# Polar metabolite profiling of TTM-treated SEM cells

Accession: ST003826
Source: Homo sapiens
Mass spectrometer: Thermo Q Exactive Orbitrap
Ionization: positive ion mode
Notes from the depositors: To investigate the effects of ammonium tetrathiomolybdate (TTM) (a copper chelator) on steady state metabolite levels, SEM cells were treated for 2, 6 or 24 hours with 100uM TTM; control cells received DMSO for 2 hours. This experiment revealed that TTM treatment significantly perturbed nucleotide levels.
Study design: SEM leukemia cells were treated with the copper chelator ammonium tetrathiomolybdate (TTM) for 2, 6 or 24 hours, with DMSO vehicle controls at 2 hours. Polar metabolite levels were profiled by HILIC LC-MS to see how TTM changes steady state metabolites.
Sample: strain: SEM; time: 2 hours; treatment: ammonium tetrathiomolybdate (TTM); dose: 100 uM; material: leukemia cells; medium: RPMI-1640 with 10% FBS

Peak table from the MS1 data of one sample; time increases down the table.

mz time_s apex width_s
131.118 492 2.3e5 16
245.085 493 3.7e5 31
123.100 493 2.7e5 101
148.097 493 2.6e5 13
151.097 493 2.5e5 144
224.056 493 2.3e5 8
196.074 494 5.3e5 20
275.124 494 5.3e5 18
326.126 494 3.8e5 22
406.135 494 3.0e5 63
357.130 494 2.1e5 28
194.118 495 8.4e5 173
306.015 495 7.5e5 23
299.088 495 7.2e5 24
157.033 495 5.3e5 20
345.130 495 3.4e5 38
308.013 495 3.2e5 23
389.120 495 2.4e5 22
171.186 495 2.2e5 325
147.040 496 5.2e5 11
329.099 496 4.5e5 59
269.066 496 3.1e5 23
319.103 496 2.8e5 8
254.151 496 2.8e5 10
337.125 496 2.8e5 9
254.087 496 2.2e5 15
286.056 496 2.0e5 9
711.072 498 8.8e5 8
717.063 498 5.0e5 6
338.051 498 4.7e5 8
709.074 498 4.4e5 6
340.048 498 4.0e5 6
336.054 498 3.2e5 6
331.045 498 2.5e5 15
124.063 498 1.9e5 13
715.066 499 8.8e5 8
331.114 499 5.4e5 57
446.055 499 4.2e5 6
444.058 499 3.9e5 6
305.088 499 3.2e5 17
323.117 499 2.4e5 28
140.035 499 2.0e5 9
253.148 500 5.5e5 11
266.124 500 3.1e5 13
220.095 501 5.4e5 14
354.084 501 5.0e5 29
382.115 501 1.8e5 12
324.129 502 8.9e5 45
292.114 502 3.8e5 36
325.032 502 3.7e5 22
363.122 502 3.5e5 12
233.066 502 1.8e5 7
436.146 502 1.6e5 7
340.124 503 6.8e5 51
321.130 503 6.1e5 45
371.109 503 4.3e5 23
446.131 503 3.7e5 29
239.067 503 2.2e5 36
340.104 503 2.1e5 21
285.072 504 2.1e5 22
396.151 504 1.8e5 9
287.088 506 9.8e5 26
216.098 506 3.8e5 25
136.061 506 3.0e5 12
263.124 507 5.1e5 22
345.093 507 2.6e5 22
305.107 507 2.5e5 31
288.083 507 2.3e5 12
256.102 507 1.9e5 7
346.076 507 1.7e5 9
228.051 508 5.8e5 33
170.129 508 5.8e5 56
357.082 508 2.1e5 14
328.115 508 2.0e5 20
722.512 508 1.7e5 9
310.114 509 9.2e5 55
288.071 509 5.0e5 36
144.175 509 2.0e5 5
415.010 510 2.3e5 131
231.048 510 2.3e5 10
332.147 510 2.2e5 12
448.364 511 1.5e5 12
462.363 512 2.3e5 63
236.113 512 1.6e5 12
269.114 514 9.7e5 17
290.135 514 3.7e5 14
229.119 514 3.2e5 14
416.998 514 2.6e5 28
103.059 514 2.3e5 15
333.061 515 5.3e5 17
499.218 515 5.0e5 14
294.110 515 1.9e5 7
312.120 515 1.8e5 10
276.120 515 1.5e5 15
197.056 516 3.4e5 24
274.112 516 2.6e5 21
489.141 517 7.8e5 25
107.066 517 6.1e5 15
184.074 517 5.9e5 17
78.067 517 4.3e5 16
106.087 517 4.2e5 36
142.000 517 3.1e5 15
452.141 517 2.8e5 32
338.087 517 2.6e5 32
327.109 517 2.3e5 9
226.093 517 2.3e5 21
392.056 517 1.9e5 7
256.103 517 1.7e5 14
349.020 517 1.7e5 9
251.124 518 6.5e5 23
426.126 518 3.4e5 21
259.108 518 3.3e5 13
401.120 518 1.7e5 26
285.061 518 1.5e5 6
104.107 519 8.9e5 12
219.117 519 4.0e5 26
125.000 519 3.0e5 15
305.068 519 3.0e5 10
280.093 519 2.6e5 22
363.141 519 2.6e5 33
482.152 519 2.5e5 20
188.056 519 1.6e5 8
198.040 521 7.5e5 16
205.082 521 7.0e5 31
182.045 521 5.0e5 18
357.120 521 4.7e5 9
379.031 521 4.5e5 13
374.076 521 4.5e5 14
133.063 521 3.7e5 13
397.042 521 2.6e5 14
395.016 522 9.5e5 25
159.077 522 9.2e5 16
304.114 522 6.6e5 16
251.096 522 5.6e5 29
135.096 522 5.3e5 13
362.075 522 3.7e5 16
460.147 522 2.8e5 10
472.148 522 2.7e5 9
256.093 522 2.2e5 54
258.092 522 2.1e5 7
433.147 522 2.0e5 18
204.044 523 5.7e5 31
323.109 523 3.6e5 21
149.045 523 3.4e5 11
379.045 523 3.3e5 13
475.020 523 2.3e5 7
156.139 523 2.0e5 61
133.074 523 2.0e5 5
240.051 523 1.9e5 12
314.099 523 1.8e5 54
166.098 523 1.8e5 53
227.067 523 1.7e5 30
391.065 524 7.7e5 21
355.024 524 6.8e5 22
431.088 524 4.2e5 25
164.092 524 2.8e5 14
414.125 524 2.8e5 38
410.991 524 2.7e5 22
347.109 524 2.3e5 44
484.168 524 2.1e5 10
286.113 524 1.8e5 14
333.108 524 1.7e5 17
158.082 524 1.7e5 21
505.168 524 1.7e5 7
332.109 524 1.7e5 8
101.017 524 1.6e5 15
269.107 525 9.4e5 20
261.059 525 5.9e5 24
378.104 525 5.1e5 28
365.119 525 5.1e5 23
394.135 525 4.8e5 63
430.136 525 4.7e5 16
337.095 525 4.6e5 28
409.117 525 4.1e5 18
422.131 525 3.9e5 64
384.114 525 3.3e5 16
385.053 525 2.9e5 12
349.125 525 2.9e5 59
177.087 525 2.2e5 17
432.114 525 1.9e5 24
386.147 525 1.9e5 8
276.196 525 1.8e5 42
114.111 525 1.7e5 16
258.055 525 1.6e5 12
287.077 526 5.4e5 14
317.087 526 1.7e5 25
156.150 526 1.7e5 40
428.141 526 1.5e5 17
440.141 527 4.4e5 33
323.096 527 3.9e5 15
323.117 527 2.3e5 14
293.011 527 2.2e5 15
178.123 527 2.0e5 37
399.252 527 1.9e5 53
305.087 527 1.9e5 9
299.077 527 1.6e5 8
378.141 527 1.6e5 13
148.061 529 9.3e5 10
257.066 529 7.3e5 15
318.119 529 6.5e5 62
